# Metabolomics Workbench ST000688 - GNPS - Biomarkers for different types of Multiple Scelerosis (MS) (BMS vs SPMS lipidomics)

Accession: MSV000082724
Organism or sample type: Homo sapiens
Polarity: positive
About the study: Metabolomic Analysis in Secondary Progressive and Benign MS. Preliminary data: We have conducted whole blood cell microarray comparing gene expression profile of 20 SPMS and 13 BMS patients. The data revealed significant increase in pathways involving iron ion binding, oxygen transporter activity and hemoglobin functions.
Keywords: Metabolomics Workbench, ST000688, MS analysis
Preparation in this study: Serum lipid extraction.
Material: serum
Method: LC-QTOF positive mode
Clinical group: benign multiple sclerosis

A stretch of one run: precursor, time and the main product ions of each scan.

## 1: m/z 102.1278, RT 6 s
[102.126,1000], [74.096,21], [60.082,273], [60.045,794], [58.066,40]

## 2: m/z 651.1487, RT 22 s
[651.147,1000], [634.243,141], [633.344,222], [633.247,666], [615.237,151], [615.168,206], [591.315,159], [591.236,145], [573.225,100], [533.230,87], [445.158,74], [325.119,80], [303.125,95], [302.122,107], [301.147,89], [301.117,114], [300.143,107], [299.140,123]

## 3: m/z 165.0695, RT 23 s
[165.069,126], [124.072,27], [104.992,1000], [104.951,52], [82.944,782]

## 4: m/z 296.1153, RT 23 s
[296.116,40], [279.165,44], [238.882,119], [236.990,49], [236.879,54], [214.836,64], [184.017,91], [167.085,113], [165.067,37], [149.023,281], [138.938,90], [136.940,71], [128.985,1000], [116.890,533], [114.892,822], [112.896,85], [98.919,137], [96.921,112]

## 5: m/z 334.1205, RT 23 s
[334.118,114], [316.109,43], [276.901,81], [260.928,63], [260.761,56], [252.857,320], [251.982,87], [236.915,738], [236.882,31], [236.003,21], [235.920,320], [234.917,431], [167.925,23], [138.937,559], [137.942,221], [136.939,1000], [112.895,451], [96.921,40]

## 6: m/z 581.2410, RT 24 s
[581.243,910], [498.899,206], [482.926,903], [480.926,258], [416.896,165], [400.922,299], [318.919,1000], [316.919,313], [302.945,470], [300.946,443], [295.108,123], [283.108,141], [236.914,266], [234.917,127], [220.940,438], [218.942,497], [138.937,492], [136.939,627]

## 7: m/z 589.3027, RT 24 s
[589.302,1000], [506.936,193], [491.832,619], [490.830,667], [409.159,193], [343.164,263], [333.900,212], [316.920,222], [311.849,260], [310.846,687], [295.875,240], [294.872,866], [292.874,527], [260.927,222], [234.914,283], [136.940,375], [114.893,404], [112.895,368]

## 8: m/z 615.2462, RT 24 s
[615.246,1000], [597.237,430], [532.979,216], [517.875,401], [516.872,387], [516.837,167], [514.869,182], [450.976,234], [334.890,182], [316.918,292], [294.877,211], [292.873,422], [236.916,200], [234.916,197], [218.941,207], [138.936,176], [136.939,307], [112.895,232]

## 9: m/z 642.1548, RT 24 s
[606.248,713], [582.867,572], [544.699,891], [544.218,369], [544.158,491], [543.930,736], [543.893,1000], [446.738,417], [363.951,402], [316.920,960], [308.852,486], [296.870,577], [294.870,681], [292.876,920], [270.829,347], [218.943,465], [136.938,922], [112.896,725]

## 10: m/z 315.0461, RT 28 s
[315.047,1000], [297.145,26], [297.124,63], [285.124,18], [256.160,38], [255.112,76], [233.033,18], [227.118,64], [212.092,27], [168.086,56], [150.978,26], [147.957,132], [146.956,744], [144.958,19], [135.117,23], [86.031,43], [85.030,79], [60.080,16]

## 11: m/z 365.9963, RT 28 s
[365.996,1000], [331.190,17], [322.988,89], [307.127,12], [302.034,460], [284.972,83], [284.053,62], [284.040,24], [268.155,15], [268.100,23], [202.969,27], [201.927,20], [198.909,601], [141.891,17], [119.926,31], [112.895,30], [88.110,30]

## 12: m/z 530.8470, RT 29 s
[530.839,302], [471.111,228], [471.048,228], [449.185,556], [449.113,222], [448.981,1000], [433.199,846], [366.979,251], [351.164,246], [350.995,368], [335.104,384], [332.895,348], [284.970,648], [240.097,244], [234.915,448], [176.873,528], [136.938,471], [112.897,300]

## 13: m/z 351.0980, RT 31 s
[351.099,1000], [333.240,82], [333.211,35], [333.175,47], [315.229,46], [309.097,134], [291.087,106], [291.072,33], [291.054,33], [269.140,53], [269.072,32], [269.036,21], [268.996,131], [231.086,20], [186.992,93], [143.084,31], [139.913,30], [104.992,40]

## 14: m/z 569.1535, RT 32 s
[569.153,457], [524.995,137], [509.284,115], [509.163,115], [509.068,115], [509.001,115], [487.177,141], [487.042,738], [471.077,111], [405.037,223], [404.981,180], [389.060,126], [363.179,97], [363.042,97], [360.983,218], [296.069,1000], [278.952,107], [128.986,242]

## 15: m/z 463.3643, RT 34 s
[463.363,1000], [376.259,147], [88.114,669]

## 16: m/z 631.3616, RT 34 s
[631.361,950], [613.353,39], [376.261,28], [256.300,76], [256.110,735], [238.099,1000]

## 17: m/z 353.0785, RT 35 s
[353.079,1000], [317.178,12], [311.128,8], [294.139,11], [293.212,82], [293.147,11], [279.228,7], [251.103,21], [237.145,13], [237.106,13], [195.093,24], [159.117,6], [123.078,10], [117.073,12]

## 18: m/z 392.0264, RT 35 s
[376.258,1000], [374.274,144], [374.237,46], [357.237,22], [339.233,108], [292.201,40], [276.180,52], [255.104,38], [209.129,23], [150.027,62], [149.022,125]

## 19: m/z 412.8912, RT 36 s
[396.245,76], [395.317,151], [395.289,529], [395.243,227], [353.199,1000], [331.169,277], [331.121,138], [221.119,226], [172.906,50], [145.098,137], [137.087,133], [136.939,178], [121.073,125], [119.091,124], [119.085,311], [105.068,345], [98.918,113]

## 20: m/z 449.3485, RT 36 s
[449.348,1000], [431.275,6], [413.305,8], [376.259,110], [298.139,6], [133.065,9], [74.098,214]

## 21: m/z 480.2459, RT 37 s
[480.243,161], [463.341,61], [445.332,31], [398.240,1000]

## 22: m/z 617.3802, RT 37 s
[617.381,626], [242.130,1000], [186.067,138], [168.057,154]

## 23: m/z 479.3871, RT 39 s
[479.387,1000], [461.334,15], [461.293,31], [461.186,31], [451.205,15], [449.182,35], [444.315,15], [444.276,15], [443.318,18], [425.304,20], [419.117,15], [398.240,70], [378.281,21], [376.262,35], [297.120,8], [104.133,24], [103.132,113], [102.128,257]

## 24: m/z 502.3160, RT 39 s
[502.314,1000], [485.354,17], [415.212,383], [281.138,27], [279.228,23], [135.080,52], [119.085,209], [88.113,756], [88.077,257]

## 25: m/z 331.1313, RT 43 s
[331.130,1000], [315.123,85], [314.136,39], [313.248,14], [313.118,32], [275.066,87], [252.993,22], [231.074,65], [227.045,27], [211.099,17], [176.987,30], [175.014,419], [157.006,17], [149.059,388], [149.024,29], [105.033,44], [98.984,22], [83.051,29]

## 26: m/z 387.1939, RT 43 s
[387.193,581], [331.130,1000], [275.068,197], [231.077,118], [227.046,53], [175.015,564], [83.050,36], [71.051,20]

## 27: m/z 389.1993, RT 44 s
[389.198,1000], [333.135,982], [332.133,242], [331.128,29], [277.072,81], [276.073,47], [233.082,26], [232.080,28], [231.077,25], [177.020,131], [176.019,125], [175.015,264]

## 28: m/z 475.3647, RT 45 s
[475.362,1000], [473.770,25], [457.353,26], [439.344,29], [388.194,159], [387.191,80], [376.258,780], [363.172,50], [332.132,108], [331.130,61], [302.186,30], [251.049,23], [209.129,23], [100.113,98], [89.116,212], [88.113,752], [88.077,139], [59.064,24]

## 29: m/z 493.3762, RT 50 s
[493.373,1000], [476.301,65], [475.370,113], [475.338,33], [451.165,679], [433.153,143], [433.130,35], [415.327,30], [395.120,29], [395.099,130], [387.190,73], [377.097,83], [374.243,64], [364.171,63], [331.129,167], [251.042,35], [175.016,57], [102.128,210]

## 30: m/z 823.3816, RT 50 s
[823.380,407], [437.193,1000], [409.175,227]

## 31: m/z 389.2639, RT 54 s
[389.265,1000], [372.265,49], [372.244,49], [372.203,243], [371.291,131], [355.212,48], [354.267,64], [333.134,344], [332.132,85], [329.160,194], [322.242,46], [316.139,61], [275.256,202], [275.237,42], [242.181,53], [177.016,68], [129.054,73], [88.114,52]

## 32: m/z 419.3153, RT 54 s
[419.310,1000], [410.805,256], [401.339,178], [401.307,89], [401.198,238], [360.227,197], [359.213,155], [358.959,84], [318.191,198], [317.167,153], [299.190,192], [299.156,407], [275.158,344], [257.143,364], [239.129,838], [149.024,242], [133.087,86], [85.104,103]

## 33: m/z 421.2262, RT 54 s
[421.226,583], [403.317,127], [403.290,59], [385.306,77], [376.258,854], [375.327,57], [361.143,28], [341.264,1000], [338.968,66], [321.139,33], [302.182,25], [293.191,41], [292.198,31], [256.997,40], [209.126,26], [132.136,27], [88.114,31], [59.064,37]

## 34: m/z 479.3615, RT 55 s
[479.358,1000], [462.330,15], [461.349,14], [461.326,24], [461.185,54], [443.353,14], [443.295,19], [421.223,21], [419.255,17], [419.209,64], [419.185,38], [419.108,22], [399.304,16], [392.251,43], [358.959,16], [341.267,24], [102.130,14], [88.112,195]

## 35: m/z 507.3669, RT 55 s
[507.365,1000], [498.856,8], [490.365,10], [489.392,10], [489.364,13], [489.350,17], [471.346,20], [471.321,8], [471.305,10], [453.338,12], [451.161,10], [447.139,20], [425.155,24], [408.341,17], [339.250,247], [321.221,8], [227.124,31], [132.140,11]

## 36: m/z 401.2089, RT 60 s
[401.210,1000], [384.248,215], [383.315,107], [383.283,143], [376.248,142], [356.275,104], [356.263,190], [341.093,495], [333.277,100], [243.133,114], [243.112,86], [240.132,99], [89.115,362], [89.077,104], [88.112,726], [88.077,386], [59.078,112], [59.063,621]

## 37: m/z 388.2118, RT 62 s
[388.207,1000], [371.319,312], [371.243,67], [371.224,152], [371.198,659], [353.274,102], [343.153,43], [332.133,462], [331.130,98], [328.213,84], [321.246,55], [315.135,485], [276.075,103], [259.080,50], [176.019,56], [175.013,163], [163.074,214], [129.054,179]

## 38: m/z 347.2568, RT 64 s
[347.256,1000], [331.000,54], [329.249,214], [329.110,120], [293.226,51], [287.129,100], [285.167,50], [266.183,119], [265.147,46], [247.172,93], [241.197,69], [209.123,64], [185.131,60], [176.996,39], [149.128,72], [149.022,54], [121.103,41], [91.058,56]

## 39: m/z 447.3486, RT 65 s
[429.329,1000], [401.336,290], [387.192,644], [333.298,264], [317.246,258], [315.232,343], [313.250,342], [265.148,236], [173.129,127], [169.097,126], [167.034,250], [149.024,177], [135.115,112], [133.107,111], [125.097,162], [121.104,159], [88.112,181], [81.074,130]

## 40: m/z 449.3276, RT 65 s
[449.325,1000], [431.351,380], [413.340,319], [413.307,52], [403.361,103], [395.328,102], [395.298,68], [393.085,59], [389.340,211], [385.341,84], [367.311,65], [319.266,61], [303.226,112], [291.228,58], [269.229,42], [213.164,50], [187.146,35], [59.063,69]

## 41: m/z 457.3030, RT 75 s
[457.301,1000], [440.270,80], [439.356,186], [422.330,65], [413.274,51], [404.327,153], [399.251,350], [397.227,76], [397.174,202], [337.205,388], [319.195,68], [299.165,44], [295.210,65], [215.180,74], [215.111,56], [169.120,49], [88.110,48], [59.062,403]

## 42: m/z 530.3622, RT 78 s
[530.359,1000], [513.412,42], [495.406,40], [479.181,24], [477.390,32], [471.246,24], [459.379,15], [389.267,135], [387.183,15], [331.128,19], [317.268,260], [299.257,161], [281.247,344], [263.237,55], [253.256,26], [245.225,48], [133.102,15], [88.113,220]

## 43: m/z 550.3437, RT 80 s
[550.348,1000], [548.571,26], [533.259,69], [533.235,19], [532.425,26], [491.274,389], [489.237,37], [483.243,19], [477.218,28], [447.246,36], [272.261,23], [262.086,18], [203.008,28], [185.078,30], [184.071,44], [161.020,21], [119.085,49], [104.108,107]

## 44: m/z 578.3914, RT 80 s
[578.398,159], [561.271,53], [520.339,1000], [502.326,70], [184.073,138], [104.107,44]

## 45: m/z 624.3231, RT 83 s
[624.321,847], [622.427,27], [566.322,117], [564.303,155], [564.243,24], [542.320,1000], [521.214,39], [507.247,81], [503.185,95], [483.247,411], [461.204,283], [457.348,47], [146.982,26], [105.110,44], [104.107,262]

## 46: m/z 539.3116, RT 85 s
[539.313,1000], [521.420,108], [510.280,19], [509.776,41], [504.415,17], [503.408,40], [503.334,21], [502.329,116], [502.261,25], [499.212,18], [479.188,34], [473.199,15], [455.187,59], [337.275,31], [319.195,49], [240.099,19], [184.074,21], [104.107,112]

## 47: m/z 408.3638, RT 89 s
[408.370,263], [391.339,1000], [390.302,80], [390.099,194], [367.187,116], [349.168,151], [195.121,264], [177.115,65], [163.084,39], [151.096,37], [133.096,23], [133.085,70], [89.060,138], [71.087,38]

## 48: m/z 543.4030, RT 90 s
[543.400,475], [484.251,1000], [483.247,158], [440.226,21], [338.278,39], [219.173,23], [146.981,57], [105.110,37], [104.106,106]

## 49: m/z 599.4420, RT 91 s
[599.438,1000], [581.349,31], [581.242,13], [563.388,7], [539.348,18], [539.305,36], [539.256,20], [538.183,17], [518.324,23], [518.313,11], [517.355,8], [517.161,17], [438.204,16], [301.139,12], [273.179,26], [185.076,10], [184.072,35], [104.107,157]

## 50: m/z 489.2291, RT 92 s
[489.227,1000], [487.661,34], [471.427,34], [445.369,99], [429.198,81], [409.375,32], [401.338,47], [392.351,62], [387.190,46], [383.154,46], [369.169,60], [331.136,200], [284.119,39], [275.066,39], [265.172,108], [247.169,37], [119.049,89], [105.069,291]

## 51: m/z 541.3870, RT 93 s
[541.386,1000], [539.706,27], [524.439,151], [524.409,59], [523.455,26], [523.435,162], [523.380,65], [506.427,155], [505.427,146], [483.263,57], [464.399,49], [446.372,48], [438.210,283], [418.369,35], [399.177,46], [347.294,43], [328.206,31], [133.085,40]

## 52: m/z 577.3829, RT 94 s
[577.381,1000], [559.443,9], [559.406,46], [558.804,6], [547.798,23], [547.291,17], [541.366,28], [519.327,249], [518.313,17], [497.427,53], [478.198,21], [460.252,82], [459.242,16], [431.315,10], [321.211,17], [299.199,17], [184.072,68]

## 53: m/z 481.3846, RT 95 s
[481.390,1000], [464.378,84], [463.382,300], [463.367,70], [445.396,103], [445.368,736], [435.387,237], [427.360,101], [421.286,80], [421.228,100], [417.375,530], [399.191,130], [383.332,318], [381.344,76], [342.337,243], [291.266,66], [127.109,91], [81.073,70]

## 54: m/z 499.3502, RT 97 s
[499.347,1000], [482.387,9], [481.333,88], [478.325,11], [464.378,12], [446.373,19], [436.381,10], [418.375,19], [313.275,20], [187.081,27], [186.077,109], [185.075,79], [184.073,192], [166.061,17], [125.000,34], [106.112,9], [105.110,21], [104.107,46]

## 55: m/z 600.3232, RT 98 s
[600.324,575], [583.437,44], [540.303,135], [518.321,1000], [497.227,22], [459.247,416], [437.203,291], [415.254,158], [313.276,23], [262.080,26], [177.110,32], [146.983,23], [133.086,31], [105.111,78], [104.107,425], [89.060,24]

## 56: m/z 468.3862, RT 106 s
[468.389,1000], [451.364,511], [450.363,27], [438.741,15], [433.368,43], [433.329,20], [432.353,12], [415.356,34], [415.321,28], [405.372,23], [283.175,542], [257.248,19], [239.150,19], [221.140,15], [195.122,17], [177.111,76], [133.085,156], [89.060,97]

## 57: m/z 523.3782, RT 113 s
[521.680,36], [505.349,420], [446.275,22], [340.293,47], [185.076,272], [184.073,1000], [125.000,56], [105.110,64], [104.107,210], [86.097,35]

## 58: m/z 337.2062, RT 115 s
[337.210,412], [320.305,179], [320.284,65], [319.299,85], [319.263,153], [319.195,1000], [305.251,111], [239.053,54], [225.040,163], [216.948,136], [170.994,145], [156.980,56], [151.110,59], [151.004,53], [135.119,60], [122.974,76], [67.056,49], [59.063,127]

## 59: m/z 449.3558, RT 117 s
[449.361,1000], [431.383,185], [431.350,634], [413.340,409], [405.377,42], [403.352,218], [395.327,90], [390.269,55], [389.339,218], [389.203,62], [385.347,82], [347.295,52], [319.268,99], [279.229,108], [179.182,56], [135.113,61], [123.115,62], [121.101,50]

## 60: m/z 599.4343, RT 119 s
[582.361,57], [581.446,80], [581.406,71], [539.350,322], [532.342,45], [526.288,302], [512.365,67], [470.226,581], [436.250,146], [371.228,45], [337.206,146], [319.195,1000], [301.140,61], [219.174,604], [184.073,125], [163.111,219], [104.107,201], [59.062,140]
